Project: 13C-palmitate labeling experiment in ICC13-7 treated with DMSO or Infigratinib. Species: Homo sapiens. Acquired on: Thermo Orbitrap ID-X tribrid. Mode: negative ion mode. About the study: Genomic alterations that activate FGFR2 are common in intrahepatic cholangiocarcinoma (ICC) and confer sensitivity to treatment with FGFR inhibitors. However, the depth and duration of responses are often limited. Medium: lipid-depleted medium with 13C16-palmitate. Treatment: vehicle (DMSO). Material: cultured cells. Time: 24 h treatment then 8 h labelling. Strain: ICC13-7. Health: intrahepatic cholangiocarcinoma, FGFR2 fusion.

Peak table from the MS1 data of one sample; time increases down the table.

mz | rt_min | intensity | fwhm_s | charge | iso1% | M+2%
190.054 | 2.98 | 8.6e5 | 7 | 1 | 8 | 4
183.012 | 2.98 | 1.8e5 | 4 | - | - | -
118.927 | 2.98 | 1.1e5 | 44 | - | - | -
113.061 | 2.98 | 1.0e5 | 11 | 1 | 11 | -
157.087 | 2.98 | 7.8e4 | 31 | 1 | 19 | -
171.066 | 2.98 | 7.7e4 | 30 | - | - | -
175.043 | 3.00 | 1.4e6 | 9 | 1 | 6 | -
149.987 | 3.00 | 6.8e5 | 5 | 1 | 3 | 3
183.016 | 3.00 | 5.5e5 | 7 | - | - | -
117.929 | 3.00 | 4.1e5 | 11 | - | - | -
136.892 | 3.00 | 3.5e5 | 16 | - | - | -
114.934 | 3.00 | 1.8e5 | 22 | - | - | -
163.060 | 3.00 | 1.7e5 | 14 | - | - | -
113.024 | 3.00 | 1.6e5 | 19 | 1 | 9 | -
159.103 | 3.00 | 1.1e5 | 9 | - | - | -
157.051 | 3.00 | 1.0e5 | 7 | - | - | -
183.016 | 3.02 | 1.3e6 | 7 | 1 | 23 | 4
212.075 | 3.02 | 8.9e5 | 42 | - | - | -
281.938 | 3.02 | 5.3e5 | 11 | 1 | 4 | -
117.056 | 3.02 | 3.8e5 | 4 | - | - | -
183.012 | 3.02 | 2.5e5 | 7 | - | - | -
99.045 | 3.02 | 2.4e5 | 22 | - | - | -
74.025 | 3.02 | 1.7e5 | 15 | - | - | -
147.066 | 3.02 | 1.6e5 | 15 | 1 | 9 | -
115.077 | 3.02 | 1.5e5 | 7 | - | - | -
157.123 | 3.02 | 1.4e5 | 11 | - | - | -
189.113 | 3.02 | 1.1e5 | 6 | - | - | -
198.036 | 3.02 | 9.6e4 | 26 | - | - | -
272.136 | 3.02 | 8.8e4 | 18 | - | - | -
112.986 | 3.02 | 7.8e4 | 33 | - | - | -
365.033 | 3.02 | 7.7e4 | 13 | - | - | -
116.928 | 3.04 | 1.5e6 | 7 | - | - | -
122.033 | 3.04 | 4.6e5 | 7 | - | - | -
116.080 | 3.04 | 1.0e5 | 7 | - | - | -
122.033 | 3.06 | 1.5e6 | 5 | - | - | -
183.016 | 3.06 | 9.3e5 | 9 | - | - | -
91.022 | 3.06 | 3.6e5 | 7 | - | - | -
141.924 | 3.06 | 2.1e5 | 7 | - | - | -
103.040 | 3.06 | 1.2e5 | 4 | - | - | -
153.023 | 3.06 | 9.1e4 | 9 | - | - | -
85.041 | 3.06 | 7.5e4 | 9 | - | - | -
175.043 | 3.07 | 1.3e6 | 24 | - | - | -
163.060 | 3.07 | 1.6e5 | 13 | - | - | -
192.067 | 3.09 | 1.2e6 | 8 | 1 | 16 | 1
149.987 | 3.09 | 4.2e5 | 6 | - | - | -
136.892 | 3.09 | 3.0e5 | 3 | - | - | -
83.025 | 3.09 | 1.1e5 | 13 | - | - | -
174.105 | 3.09 | 9.8e4 | 11 | - | - | -
141.092 | 3.09 | 9.7e4 | 16 | - | - | -
145.051 | 3.09 | 7.4e4 | 13 | - | - | -
117.056 | 3.11 | 1.0e6 | 11 | 1 | 4 | -
150.056 | 3.11 | 7.8e5 | 5 | 1 | 6 | -
129.056 | 3.11 | 5.6e5 | 5 | - | - | -
131.071 | 3.11 | 2.2e5 | 9 | - | - | -
187.098 | 3.11 | 1.9e5 | 4 | - | - | -
157.051 | 3.11 | 1.1e5 | 9 | - | - | -
134.895 | 3.13 | 1.0e6 | 11 | - | - | -
173.082 | 3.13 | 1.0e5 | 6 | - | - | -
101.061 | 3.14 | 1.4e6 | 6 | - | - | -
129.056 | 3.14 | 8.1e5 | 7 | 1 | 6 | -
141.924 | 3.14 | 1.5e5 | 8 | - | - | -
150.056 | 3.17 | 5.6e5 | 4 | - | - | -
117.929 | 3.17 | 4.1e5 | 10 | - | - | -
248.023 | 3.17 | 2.7e5 | 15 | - | - | -
134.895 | 3.18 | 1.0e6 | 15 | - | - | -
145.051 | 3.18 | 2.3e5 | 6 | 1 | 5 | -
159.066 | 3.18 | 1.9e5 | 9 | - | - | -
135.895 | 3.18 | 1.1e5 | 17 | - | - | -
115.078 | 3.18 | 1.1e5 | 13 | - | - | -
172.098 | 3.20 | 2.5e5 | 17 | - | - | -
158.082 | 3.20 | 1.3e5 | 14 | - | - | -
136.991 | 3.20 | 1.1e5 | 5 | - | - | -
177.023 | 3.20 | 9.4e4 | 5 | - | - | -
122.033 | 3.22 | 1.6e6 | 6 | 1 | 8 | -
115.076 | 3.22 | 6.3e5 | 9 | - | - | -
127.040 | 3.22 | 9.1e4 | 7 | - | - | -
76.970 | 3.24 | 1.3e6 | 9 | - | - | -
101.061 | 3.24 | 1.0e6 | 7 | - | - | -
172.062 | 3.24 | 7.3e5 | 6 | 1 | 4 | -
129.056 | 3.24 | 6.3e5 | 9 | - | - | -
159.103 | 3.24 | 4.5e5 | 4 | 1 | 7 | -
169.018 | 3.24 | 3.3e5 | 4 | 1 | 5 | 7
241.073 | 3.24 | 2.5e5 | 18 | 1 | 16 | -
172.062 | 3.28 | 4.3e5 | 7 | - | - | -
87.045 | 3.28 | 3.5e5 | 7 | - | - | -
184.009 | 3.28 | 2.7e5 | 9 | - | - | -
169.018 | 3.28 | 2.3e5 | 4 | 1 | 7 | 10
173.082 | 3.28 | 1.3e5 | 7 | - | - | -
149.987 | 3.28 | 1.1e5 | 7 | - | - | -
174.105 | 3.28 | 1.0e5 | 13 | - | - | -
99.009 | 3.28 | 8.3e4 | 16 | - | - | -
94.030 | 3.28 | 7.9e4 | 9 | - | - | -
179.054 | 3.28 | 7.8e4 | 4 | - | - | -
178.051 | 3.29 | 1.1e6 | 7 | 1 | 7 | -
110.976 | 3.29 | 6.3e5 | 4 | - | - | -
157.051 | 3.29 | 1.2e5 | 9 | 1 | 11 | -
204.070 | 3.31 | 3.9e5 | 13 | 1 | 9 | -
209.046 | 3.31 | 3.1e5 | 9 | - | - | -
147.066 | 3.31 | 2.1e5 | 7 | - | - | -
213.078 | 3.31 | 8.4e4 | 11 | - | - | -
